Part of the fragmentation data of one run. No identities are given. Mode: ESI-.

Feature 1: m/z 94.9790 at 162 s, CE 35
76.968  100%;
94.979  69%

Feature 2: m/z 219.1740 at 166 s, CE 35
219.174  100%;
91.021  1%

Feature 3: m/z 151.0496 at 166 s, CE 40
80.964  100%;
151.050  38%;
107.048  34%;
108.044  32%;
110.034  32%;
122.036  25%;
78.957  17%;
136.015  12%;
79.956  6%

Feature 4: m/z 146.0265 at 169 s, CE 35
87.007  100%;
85.028  43%;
59.012  39%;
87.043  35%;
58.983  26%

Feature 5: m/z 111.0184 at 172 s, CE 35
111.018  100%;
83.690  3%;
62.543  3%;
57.155  3%;
79.209  2%;
70.459  2%;
63.513  2%;
90.833  2%;
52.462  2%

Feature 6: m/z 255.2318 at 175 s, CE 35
255.232  100%;
255.087  1%;
255.287  1%;
255.133  1%

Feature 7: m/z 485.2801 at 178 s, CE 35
485.280  100%;
53.921  5%;
53.918  1%;
469.251  1%

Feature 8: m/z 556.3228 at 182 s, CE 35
255.232  100%;
152.994  66%;
78.957  33%;
124.999  20%;
180.017  9%;
409.235  8%;
111.955  5%;
163.015  4%;
179.010  4%;
96.968  4%

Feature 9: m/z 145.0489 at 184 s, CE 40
87.007  100%;
71.012  39%;
59.013  36%;
57.033  29%

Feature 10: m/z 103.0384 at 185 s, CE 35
103.038  100%;
57.033  46%;
101.023  3%;
85.028  3%;
60.008  2%

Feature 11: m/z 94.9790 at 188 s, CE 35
76.968  100%;
94.979  58%

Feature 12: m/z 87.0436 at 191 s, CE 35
87.044  100%;
87.007  4%;
87.065  2%;
87.019  1%

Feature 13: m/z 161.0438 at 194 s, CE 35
96.965  100%;
119.048  87%;
60.991  49%;
109.858  47%;
136.006  46%;
151.118  44%;
66.063  43%

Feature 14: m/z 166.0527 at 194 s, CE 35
166.053  100%;
79.956  35%;
68.994  5%;
80.963  3%

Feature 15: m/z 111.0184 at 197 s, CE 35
111.018  100%;
83.012  4%;
67.085  1%

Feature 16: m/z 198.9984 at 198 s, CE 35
128.995  100%;
68.994  28%;
58.992  23%;
181.133  19%;
146.986  14%

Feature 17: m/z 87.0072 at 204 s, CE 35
87.007  100%;
59.012  9%;
59.984  4%

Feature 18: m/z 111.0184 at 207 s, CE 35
68.994  100%;
69.033  18%;
87.007  6%;
85.028  6%;
58.943  5%

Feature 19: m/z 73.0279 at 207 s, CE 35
73.028  100%;
72.991  1%

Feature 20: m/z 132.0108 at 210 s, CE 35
80.964  100%;
115.919  15%;
91.049  10%;
71.012  10%;
72.991  6%;
73.028  4%

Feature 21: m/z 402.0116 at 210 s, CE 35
212.001  100%;
80.964  28%;
79.956  17%;
132.044  7%

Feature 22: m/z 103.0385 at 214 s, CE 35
103.038  100%;
59.012  57%;
57.033  44%;
85.028  4%;
101.023  3%

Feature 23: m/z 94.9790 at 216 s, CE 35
76.968  100%;
94.979  55%

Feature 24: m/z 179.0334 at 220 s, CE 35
151.015  100%;
163.038  96%;
135.043  66%;
119.049  57%;
62.963  50%;
72.991  32%;
108.044  7%;
164.042  6%;
108.132  4%;
79.956  4%

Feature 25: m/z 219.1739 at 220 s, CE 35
219.174  100%;
88.038  1%;
147.084  1%;
139.039  1%

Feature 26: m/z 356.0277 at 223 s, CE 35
166.016  100%;
79.956  4%

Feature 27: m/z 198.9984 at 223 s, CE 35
128.995  100%;
68.994  25%;
58.992  23%;
146.986  16%;
181.133  4%

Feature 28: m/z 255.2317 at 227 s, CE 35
255.232  100%;
81.087  1%

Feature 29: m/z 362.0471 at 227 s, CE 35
166.016  100%;
79.955  6%;
335.364  6%;
68.991  5%;
347.806  5%;
231.208  5%

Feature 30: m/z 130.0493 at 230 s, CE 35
115.919  100%;
88.038  44%;
68.994  39%;
91.049  39%;
90.046  30%;
116.105  30%

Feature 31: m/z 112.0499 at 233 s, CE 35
112.050  100%;
68.994  4%;
69.008  1%;
110.034  1%;
85.028  1%;
68.929  1%

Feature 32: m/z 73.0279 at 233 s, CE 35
73.028  100%;
72.992  7%

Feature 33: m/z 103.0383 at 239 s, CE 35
59.012  100%;
103.038  24%

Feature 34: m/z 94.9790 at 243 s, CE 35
76.968  100%;
94.979  48%

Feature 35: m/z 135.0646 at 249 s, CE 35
87.044  100%;
85.028  16%;
135.065  14%;
69.033  9%;
71.012  9%;
55.017  6%

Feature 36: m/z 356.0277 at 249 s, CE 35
166.016  100%

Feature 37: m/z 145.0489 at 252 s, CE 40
59.012  100%;
85.028  31%;
87.007  12%;
120.065  11%;
70.028  9%;
72.992  7%;
71.012  5%;
60.016  5%;
143.136  5%;
129.018  4%

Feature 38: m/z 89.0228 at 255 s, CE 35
89.023  100%;
87.007  3%;
71.012  2%

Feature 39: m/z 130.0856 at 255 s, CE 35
130.086  100%;
88.039  3%;
58.028  1%;
84.080  1%

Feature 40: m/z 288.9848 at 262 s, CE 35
270.975  100%;
192.996  44%;
89.023  40%;
115.019  35%;
154.946  26%;
172.956  12%;
252.964  10%

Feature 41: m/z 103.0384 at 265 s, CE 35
59.012  100%;
103.038  28%;
73.028  20%

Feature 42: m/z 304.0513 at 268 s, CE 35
61.987  100%;
130.086  31%;
94.979  20%;
166.053  18%;
156.942  8%;
106.004  6%;
200.207  6%;
176.946  6%;
135.825  6%;
54.946  5%

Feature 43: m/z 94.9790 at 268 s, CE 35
76.968  100%;
94.979  49%

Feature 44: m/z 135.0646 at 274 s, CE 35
87.044  100%;
135.065  18%;
85.028  18%;
69.033  9%;
55.017  7%;
71.012  6%;
109.940  5%;
94.979  5%

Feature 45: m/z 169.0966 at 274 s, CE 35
169.097  100%;
130.086  45%;
125.096  9%;
71.012  8%;
94.979  3%;
142.121  2%;
68.012  2%;
71.004  2%

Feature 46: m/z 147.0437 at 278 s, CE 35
61.987  100%;
85.028  13%;
72.992  10%;
84.044  6%

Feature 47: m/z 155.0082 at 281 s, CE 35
111.018  100%;
112.022  11%

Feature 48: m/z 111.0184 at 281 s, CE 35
111.019  100%;
83.012  9%;
95.956  6%;
67.028  6%

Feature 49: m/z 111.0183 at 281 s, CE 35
68.994  100%;
95.375  9%;
85.028  9%;
69.033  9%;
66.295  9%;
55.767  8%;
53.395  7%;
54.820  6%

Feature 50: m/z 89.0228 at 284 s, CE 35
89.023  100%;
71.012  4%;
87.007  2%;
74.029  1%;
74.100  1%

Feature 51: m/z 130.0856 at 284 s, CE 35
130.086  100%;
84.080  1%

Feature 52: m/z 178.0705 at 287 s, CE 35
60.992  100%;
116.070  7%;
61.987  6%

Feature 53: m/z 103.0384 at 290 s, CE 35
59.012  100%;
59.024  89%;
103.038  30%;
73.028  27%

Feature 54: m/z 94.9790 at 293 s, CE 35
76.968  100%;
94.979  52%

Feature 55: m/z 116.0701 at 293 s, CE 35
74.023  100%;
59.984  54%;
116.070  19%;
60.992  17%;
72.044  15%;
86.023  9%;
73.028  9%;
72.968  8%

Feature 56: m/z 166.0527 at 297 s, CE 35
166.053  100%;
79.956  35%;
68.994  6%;
80.964  3%

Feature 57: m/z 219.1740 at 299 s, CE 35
219.174  100%;
157.076  1%

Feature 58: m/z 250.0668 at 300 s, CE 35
61.987  100%;
166.053  30%;
187.071  28%;
145.060  12%;
125.070  12%;
127.050  11%;
169.060  9%

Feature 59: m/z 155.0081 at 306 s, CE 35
111.018  100%;
112.022  13%

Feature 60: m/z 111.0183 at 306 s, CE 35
111.019  100%;
83.012  18%;
83.089  8%;
105.064  8%

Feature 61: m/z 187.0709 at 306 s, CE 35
125.070  100%;
127.050  81%;
145.060  77%;
58.028  33%;
187.071  28%;
143.070  20%;
169.060  17%;
99.080  17%;
128.033  15%;
81.069  14%;
101.070  9%;
143.081  7%

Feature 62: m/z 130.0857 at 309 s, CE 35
130.086  100%;
86.060  1%

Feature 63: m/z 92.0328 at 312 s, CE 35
92.033  100%;
73.010  2%;
74.022  2%;
90.017  1%

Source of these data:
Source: Mus musculus
MS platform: Thermo Q Exactive Orbitrap
Study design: Atlas of mouse fetal tissue metabolism from mid to late gestation in normal and diabetic (Akita) pregnancy, using 13C-glucose infusion of dams. Fetal brain and heart and maternal serum were compared across embryonic days and maternal genotype.
Genotype: Akita diabetic dam
Material: maternal serum
Health: diabetic pregnancy (hyperglycemic)
Time: embryonic day 12
Treatment: 13C-glucose infusion of dam for 3 hours
Data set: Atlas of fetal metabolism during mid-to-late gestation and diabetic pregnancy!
